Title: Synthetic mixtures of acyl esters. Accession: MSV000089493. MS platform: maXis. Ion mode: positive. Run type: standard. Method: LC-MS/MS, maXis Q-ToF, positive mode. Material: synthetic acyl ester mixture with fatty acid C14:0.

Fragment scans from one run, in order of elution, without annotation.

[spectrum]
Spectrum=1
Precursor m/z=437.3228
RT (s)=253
n;Peak m/z;Int.
1;177.090;4
2;251.124;4
3;267.160;14
4;283.138;5
5;299.125;4
6;301.142;5
7;303.182;4
8;319.151;7
9;323.257;9
10;337.169;4
11;435.193;4
12;435.310;16
13;437.325;100

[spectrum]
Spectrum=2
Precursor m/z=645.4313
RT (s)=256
n;Peak m/z;Int.
1;181.081;11
2;195.103;8
3;197.080;17
4;237.111;8
5;273.181;10
6;321.137;9
7;321.240;24
8;327.216;10
9;343.196;100
10;344.195;24
11;345.200;37
12;349.270;37
13;350.276;11
14;361.204;40
15;363.288;14
16;365.266;47
17;643.326;7
18;645.422;8

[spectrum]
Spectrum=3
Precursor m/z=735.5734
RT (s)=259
n;Peak m/z;Int.
1;349.272;51
2;350.276;10
3;409.293;100
4;410.296;23

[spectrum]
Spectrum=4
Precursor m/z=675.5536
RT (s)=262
n;Peak m/z;Int.
1;165.091;4
2;197.078;8
3;223.130;5
4;297.279;4
5;337.271;73
6;338.278;15
7;349.262;5
8;363.253;60
9;364.284;100
10;365.290;13
11;380.317;5
12;395.276;18
13;409.288;5
14;595.467;7
15;596.467;5
16;615.431;6
17;673.433;5

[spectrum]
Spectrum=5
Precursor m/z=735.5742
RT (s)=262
n;Peak m/z;Int.
1;195.097;4
2;209.082;5
3;249.110;5
4;337.277;9
5;349.273;4
6;364.282;37
7;365.286;8
8;385.228;6
9;393.301;4
10;394.290;7
11;395.174;5
12;395.278;100
13;396.283;15
14;409.293;23
15;410.295;7
16;423.269;5

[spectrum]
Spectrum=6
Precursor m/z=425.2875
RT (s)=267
n;Peak m/z;Int.
1;237.110;5
2;253.105;5
3;423.240;6
4;423.275;14
5;425.290;100

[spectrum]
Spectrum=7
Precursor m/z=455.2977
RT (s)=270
n;Peak m/z;Int.
1;157.124;2
2;177.090;2
3;307.152;2
4;389.203;1
5;453.313;2
6;455.298;100

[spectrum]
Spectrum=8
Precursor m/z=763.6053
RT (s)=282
n;Peak m/z;Int.
1;221.176;7
2;250.178;12
3;266.174;4
4;363.286;47
5;364.290;11
6;377.270;5
7;407.313;4
8;409.292;52
9;410.299;10
10;423.308;100
11;424.313;25
12;425.320;4

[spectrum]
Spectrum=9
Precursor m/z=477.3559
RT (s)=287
n;Peak m/z;Int.
1;197.116;4
2;288.061;4
3;321.241;37
4;322.243;11
5;475.333;4
6;477.355;100

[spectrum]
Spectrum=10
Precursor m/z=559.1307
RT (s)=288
n;Peak m/z;Int.
1;223.063;7
2;224.062;5
3;225.059;7
4;226.043;4
5;227.039;4
6;285.013;2
7;286.013;2
8;287.011;3
9;299.062;5
10;300.063;5
11;301.060;5
12;355.069;5
13;356.072;4
14;357.068;14
15;358.068;4
16;373.102;2
17;557.371;8
18;559.132;100

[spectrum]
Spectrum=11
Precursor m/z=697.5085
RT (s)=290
n;Peak m/z;Int.
1;261.184;4
2;298.310;5
3;337.252;6
4;355.263;100
5;356.266;32
6;373.274;29
7;374.277;10
8;409.294;5
9;435.249;13
10;436.253;5

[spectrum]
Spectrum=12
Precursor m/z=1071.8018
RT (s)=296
n;Peak m/z;Int.
1;273.180;16
2;387.249;100
3;388.252;22

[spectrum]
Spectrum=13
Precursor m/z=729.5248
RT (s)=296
n;Peak m/z;Int.
1;159.039;5
2;273.181;100
3;274.185;13
4;387.249;99
5;388.252;22
6;389.257;4

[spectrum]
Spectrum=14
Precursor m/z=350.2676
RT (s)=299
n;Peak m/z;Int.
1;242.249;6
2;293.137;6
3;298.346;5
4;350.266;100

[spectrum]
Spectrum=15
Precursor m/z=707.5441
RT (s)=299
n;Peak m/z;Int.
1;245.225;19
2;263.237;35
3;264.239;7
4;337.311;24
5;338.314;4
6;350.267;63
7;351.270;19
8;355.266;6
9;365.303;100
10;366.305;23
11;377.303;50
12;378.307;15

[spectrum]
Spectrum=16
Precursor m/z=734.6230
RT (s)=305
n;Peak m/z;Int.
1;365.303;10
2;391.283;8
3;423.308;100
4;424.313;18

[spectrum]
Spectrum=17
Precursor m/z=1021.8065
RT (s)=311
n;Peak m/z;Int.
1;355.263;100
2;356.267;27
3;373.274;19
4;625.443;5

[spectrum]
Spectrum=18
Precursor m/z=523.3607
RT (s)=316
n;Peak m/z;Int.
1;155.068;7
2;209.081;5
3;269.136;81
4;270.141;7
5;391.284;15
6;392.285;8
7;520.312;4
8;521.308;8
9;523.362;100

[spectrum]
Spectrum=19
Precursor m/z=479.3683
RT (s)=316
n;Peak m/z;Int.
1;179.067;14
2;179.104;9
3;191.066;10
4;225.112;11
5;237.108;11
6;250.140;85
7;251.146;25
8;265.179;18
9;269.251;8
10;293.142;11
11;321.246;14
12;365.270;12
13;477.355;100

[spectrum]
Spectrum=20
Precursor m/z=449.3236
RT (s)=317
n;Peak m/z;Int.
1;170.154;7
2;183.177;9
3;239.162;8
4;254.251;23
5;255.233;10
6;265.178;9
7;271.275;9
8;309.276;7
9;310.312;100
10;311.313;20
11;446.368;14
12;447.234;9
13;447.350;8
14;449.321;30

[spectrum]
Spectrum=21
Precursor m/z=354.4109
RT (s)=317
n;Peak m/z;Int.
1;145.103;3
2;149.132;3
3;153.126;3
4;191.180;8
5;209.190;12
6;227.197;2
7;298.346;10
8;354.409;100

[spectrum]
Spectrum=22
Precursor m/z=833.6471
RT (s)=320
n;Peak m/z;Int.
1;406.330;22
2;407.331;6
3;451.340;100
4;452.343;27

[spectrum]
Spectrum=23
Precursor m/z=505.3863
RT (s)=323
n;Peak m/z;Int.
1;225.151;3
2;321.239;42
3;322.244;9
4;502.325;2
5;503.360;3
6;503.403;2
7;505.386;100

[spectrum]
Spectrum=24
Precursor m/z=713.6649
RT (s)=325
n;Peak m/z;Int.
1;149.131;9
2;153.127;6
3;157.123;7
4;163.148;9
5;167.142;7
6;177.163;6
7;181.160;7
8;199.171;7
9;227.201;7
10;247.243;41
11;248.246;11
12;265.252;59
13;266.257;14
14;283.265;29
15;339.327;100
16;340.329;20
17;379.318;11
18;437.323;7

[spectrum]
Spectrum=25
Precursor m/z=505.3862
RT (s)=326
n;Peak m/z;Int.
1;149.131;3
2;179.068;3
3;197.080;6
4;209.073;5
5;219.101;3
6;223.100;4
7;225.107;5
8;225.146;24
9;235.130;4
10;237.109;4
11;247.203;3
12;271.116;4
13;277.143;4
14;321.244;5
15;502.383;8
16;503.360;9
17;503.408;19
18;505.386;100

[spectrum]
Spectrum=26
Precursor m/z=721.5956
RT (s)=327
n;Peak m/z;Int.
1;351.287;51
2;352.292;11
3;393.298;100
4;394.301;24

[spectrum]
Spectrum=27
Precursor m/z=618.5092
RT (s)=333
n;Peak m/z;Int.
1;199.146;9
2;209.133;17
3;213.163;8
4;227.143;24
5;227.180;9
6;319.241;29
7;331.953;8
8;337.253;69
9;338.255;17
10;354.279;100
11;355.279;25
12;393.971;15
13;415.970;7
14;455.987;15
15;475.994;12
16;477.989;25
17;540.005;60
18;558.018;23

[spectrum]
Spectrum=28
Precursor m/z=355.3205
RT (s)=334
n;Peak m/z;Int.
1;155.142;42
2;159.116;41
3;209.079;60
4;221.225;53
5;223.094;76
6;259.170;34
7;265.137;39
8;298.346;100

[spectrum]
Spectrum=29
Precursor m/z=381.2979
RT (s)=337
n;Peak m/z;Int.
1;149.132;6
2;163.072;7
3;326.384;8
4;381.297;100

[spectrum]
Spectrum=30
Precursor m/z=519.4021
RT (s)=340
n;Peak m/z;Int.
1;149.045;7
2;167.055;13
3;207.033;22
4;221.083;9
5;223.064;77
6;224.065;10
7;225.043;100
8;226.044;16
9;227.038;5
10;239.095;22
11;281.052;32
12;282.052;5
13;299.062;82
14;300.062;16
15;301.058;6
16;321.239;20
17;517.374;10
18;519.403;87

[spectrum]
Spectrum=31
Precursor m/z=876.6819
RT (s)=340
n;Peak m/z;Int.
1;451.339;100
2;452.343;19
3;479.336;11

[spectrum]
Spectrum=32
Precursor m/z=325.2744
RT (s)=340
n;Peak m/z;Int.
1;172.166;5
2;177.090;5
3;209.074;6
4;282.283;17
5;284.295;100
6;285.300;23
7;323.148;10

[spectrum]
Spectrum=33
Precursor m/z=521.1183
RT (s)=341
n;Peak m/z;Int.
1;207.032;23
2;208.033;5
3;223.064;67
4;224.065;18
5;225.043;100
6;226.044;21
7;227.040;10
8;281.052;25
9;282.051;8
10;299.062;69
11;300.062;19
12;301.060;9
13;519.400;6

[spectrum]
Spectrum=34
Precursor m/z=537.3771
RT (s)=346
n;Peak m/z;Int.
1;155.067;5
2;212.239;3
3;223.065;5
4;225.047;3
5;253.140;6
6;256.262;3
7;269.136;41
8;270.138;3
9;293.137;3
10;299.061;8
11;311.183;8
12;399.323;3
13;405.299;33
14;406.301;12
15;407.311;3
16;498.322;3
17;535.395;11
18;537.377;100

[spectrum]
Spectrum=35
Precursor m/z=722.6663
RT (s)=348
n;Peak m/z;Int.
1;149.134;6
2;157.120;6
3;170.153;6
4;197.188;6
5;303.306;12
6;321.314;17
7;322.320;5
8;338.342;100
9;339.348;16
10;355.261;5

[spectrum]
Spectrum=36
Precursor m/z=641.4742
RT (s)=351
n;Peak m/z;Int.
1;413.267;89
2;414.269;26
3;427.280;4
4;431.278;8
5;639.461;6
6;641.475;100

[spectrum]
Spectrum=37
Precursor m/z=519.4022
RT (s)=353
n;Peak m/z;Int.
1;153.126;1
2;223.063;1
3;225.043;3
4;235.132;1
5;251.085;1
6;269.248;1
7;281.052;1
8;291.195;1
9;299.060;2
10;309.205;1
11;323.221;2
12;323.256;7
13;324.257;1
14;359.035;1
15;365.265;1
16;516.358;1
17;517.370;8
18;519.402;100

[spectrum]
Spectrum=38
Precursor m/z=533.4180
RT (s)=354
n;Peak m/z;Int.
1;167.143;4
2;269.139;2
3;321.241;48
4;322.245;13
5;531.388;14
6;531.439;4
7;533.417;100

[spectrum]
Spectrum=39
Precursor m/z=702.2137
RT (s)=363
n;Peak m/z;Int.
1;209.080;13
2;223.063;49
3;266.997;14
4;281.053;25
5;285.013;36
6;299.061;47
7;355.071;100
8;356.071;35
9;357.073;22
10;359.028;44
11;360.030;13
12;371.103;19
13;429.090;36
14;430.084;12
15;470.333;13
16;489.397;18
17;699.487;27
18;700.514;13

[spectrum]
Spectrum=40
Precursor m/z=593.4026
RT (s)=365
n;Peak m/z;Int.
1;251.126;34
2;252.129;4
3;355.263;5
4;365.194;25
5;365.266;17
6;366.198;5
7;366.270;4
8;479.335;40
9;480.338;11
10;481.341;2
11;591.389;2
12;593.403;100

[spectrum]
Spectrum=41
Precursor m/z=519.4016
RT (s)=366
n;Peak m/z;Int.
1;149.047;1
2;181.084;1
3;207.028;1
4;223.063;1
5;223.095;1
6;225.043;1
7;239.125;1
8;249.108;1
9;265.176;5
10;266.180;2
11;299.061;2
12;321.242;9
13;322.243;1
14;341.018;1
15;359.028;2
16;405.295;1
17;517.376;12
18;519.402;100

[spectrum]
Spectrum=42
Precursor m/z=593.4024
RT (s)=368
n;Peak m/z;Int.
1;251.125;40
2;252.129;5
3;307.261;12
4;308.266;3
5;365.194;28
6;365.266;20
7;366.198;6
8;366.270;6
9;479.335;46
10;480.338;14
11;481.339;3
12;593.403;100

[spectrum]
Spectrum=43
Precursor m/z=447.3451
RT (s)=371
n;Peak m/z;Int.
1;181.084;14
2;220.168;22
3;223.061;16
4;225.062;20
5;341.015;12
6;359.026;21
7;366.376;21
8;444.350;69
9;445.260;12
10;445.337;32
11;445.362;39
12;447.341;100

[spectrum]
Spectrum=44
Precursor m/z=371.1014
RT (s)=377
n;Peak m/z;Int.
1;149.044;14
2;167.055;11
3;169.037;7
4;225.045;7
5;250.968;8
6;266.999;50
7;268.001;10
8;268.982;19
9;269.981;8
10;281.051;16
11;283.032;12
12;285.011;100
13;286.011;28
14;287.010;18
15;299.062;44
16;300.062;11
17;355.069;8
18;368.427;6

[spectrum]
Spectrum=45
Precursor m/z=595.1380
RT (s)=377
n;Peak m/z;Int.
1;207.033;6
2;223.064;26
3;224.064;5
4;225.043;29
5;226.044;5
6;266.999;5
7;281.051;34
8;282.052;9
9;283.045;4
10;285.010;14
11;297.083;7
12;299.062;100
13;300.063;26
14;301.060;13
15;355.070;42
16;356.071;14
17;357.068;9

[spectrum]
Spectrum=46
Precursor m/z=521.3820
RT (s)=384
n;Peak m/z;Int.
1;147.066;7
2;149.044;8
3;167.055;6
4;195.099;17
5;225.045;3
6;251.127;9
7;265.142;9
8;293.173;4
9;299.061;3
10;323.256;4
11;341.021;6
12;359.031;21
13;360.025;5
14;361.030;5
15;407.313;13
16;518.375;6
17;519.401;84
18;521.385;100

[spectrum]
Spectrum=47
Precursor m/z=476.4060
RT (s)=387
n;Peak m/z;Int.
1;193.084;6
2;240.231;24
3;247.166;100
4;248.166;14
5;249.174;5
6;251.041;7
7;254.246;5
8;255.118;4
9;263.160;4
10;268.263;18
11;271.277;4
12;282.280;23
13;307.110;10
14;363.175;9
15;473.346;27
16;474.347;11
17;474.392;20

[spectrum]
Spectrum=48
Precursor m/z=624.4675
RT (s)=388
n;Peak m/z;Int.
1;395.255;44
2;396.259;9
3;477.992;4
4;540.008;10
5;558.014;4
6;621.438;5
7;622.028;100
8;624.468;37

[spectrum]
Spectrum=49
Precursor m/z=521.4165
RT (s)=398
n;Peak m/z;Int.
1;221.111;6
2;225.046;9
3;253.179;6
4;281.136;6
5;292.192;7
6;299.062;11
7;349.241;6
8;351.289;6
9;359.028;13
10;389.386;7
11;391.281;5
12;417.375;11
13;435.384;15
14;481.388;42
15;482.399;9
16;518.379;17
17;519.364;27
18;521.415;100

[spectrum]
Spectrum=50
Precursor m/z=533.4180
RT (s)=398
n;Peak m/z;Int.
1;147.115;1
2;149.133;2
3;163.149;1
4;175.144;2
5;195.098;2
6;219.210;2
7;245.228;3
8;251.126;6
9;263.236;3
10;265.140;3
11;305.209;6
12;323.259;1
13;405.299;1
14;421.326;6
15;491.366;2
16;530.465;2
17;531.387;26
18;533.418;100

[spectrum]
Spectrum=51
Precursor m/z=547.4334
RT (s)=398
n;Peak m/z;Int.
1;181.155;2
2;223.130;3
3;298.348;6
4;320.222;2
5;321.189;2
6;337.232;5
7;339.243;3
8;506.383;2
9;519.448;3
10;545.402;37
11;547.433;100

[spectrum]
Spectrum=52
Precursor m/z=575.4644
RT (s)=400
n;Peak m/z;Int.
1;164.081;2
2;211.096;2
3;249.110;2
4;253.141;12
5;295.190;2
6;321.240;39
7;322.244;5
8;323.249;2
9;355.266;2
10;573.397;3
11;573.474;3
12;575.465;100

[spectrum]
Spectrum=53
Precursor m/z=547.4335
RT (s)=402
n;Peak m/z;Int.
1;181.083;2
2;181.160;2
3;197.075;2
4;211.133;4
5;225.146;11
6;321.204;25
7;322.206;5
8;335.220;3
9;345.276;6
10;365.269;5
11;393.299;19
12;394.306;2
13;407.314;18
14;408.318;2
15;505.388;9
16;506.389;3
17;545.405;18
18;547.433;100

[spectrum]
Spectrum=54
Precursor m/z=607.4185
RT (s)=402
n;Peak m/z;Int.
1;251.126;8
2;265.141;40
3;266.145;6
4;365.266;10
5;366.270;2
6;379.209;30
7;380.214;7
8;479.334;20
9;480.338;6
10;605.425;2
11;607.418;100

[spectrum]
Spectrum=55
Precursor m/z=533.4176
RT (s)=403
n;Peak m/z;Int.
1;225.111;2
2;263.159;4
3;265.176;3
4;305.209;51
5;306.214;10
6;307.219;2
7;491.372;9
8;492.374;2
9;531.390;21
10;533.418;100

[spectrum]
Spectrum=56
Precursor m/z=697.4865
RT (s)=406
n;Peak m/z;Int.
1;455.260;4
2;469.277;60
3;470.281;18
4;471.281;3
5;694.136;13
6;695.136;10
7;695.520;2
8;697.487;100

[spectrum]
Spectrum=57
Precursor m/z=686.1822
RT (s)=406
n;Peak m/z;Int.
1;207.033;8
2;223.064;68
3;224.065;16
4;225.043;32
5;226.043;8
6;281.051;26
7;285.009;25
8;297.083;16
9;299.062;81
10;300.063;20
11;301.059;12
12;355.070;100
13;356.071;34
14;357.067;19
15;359.028;18
16;371.103;18
17;429.089;22
18;430.089;9

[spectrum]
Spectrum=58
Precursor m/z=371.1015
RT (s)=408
n;Peak m/z;Int.
1;149.045;9
2;167.054;6
3;266.999;41
4;267.999;13
5;268.980;20
6;269.978;6
7;281.052;11
8;283.032;9
9;284.031;4
10;285.010;100
11;286.009;22
12;287.007;15
13;299.062;36
14;300.062;7
15;303.024;7
16;355.070;8

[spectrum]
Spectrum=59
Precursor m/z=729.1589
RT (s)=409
n;Peak m/z;Int.
1;149.045;23
2;167.055;23
3;221.084;24
4;225.042;46
5;239.095;65
6;285.009;23
7;299.060;36
8;341.017;31
9;355.071;71
10;359.028;100
11;360.030;31
12;361.026;26
13;418.996;21
14;429.089;90
15;430.090;32
16;499.326;29
17;727.534;71
18;729.160;36

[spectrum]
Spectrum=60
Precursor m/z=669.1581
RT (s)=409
n;Peak m/z;Int.
1;223.064;24
2;225.043;25
3;239.096;5
4;267.000;13
5;281.051;18
6;282.051;5
7;285.010;33
8;286.010;7
9;299.062;57
10;300.062;14
11;301.060;9
12;341.018;5
13;355.070;100
14;356.071;33
15;357.068;21
16;359.029;12
17;371.102;8
18;429.089;7
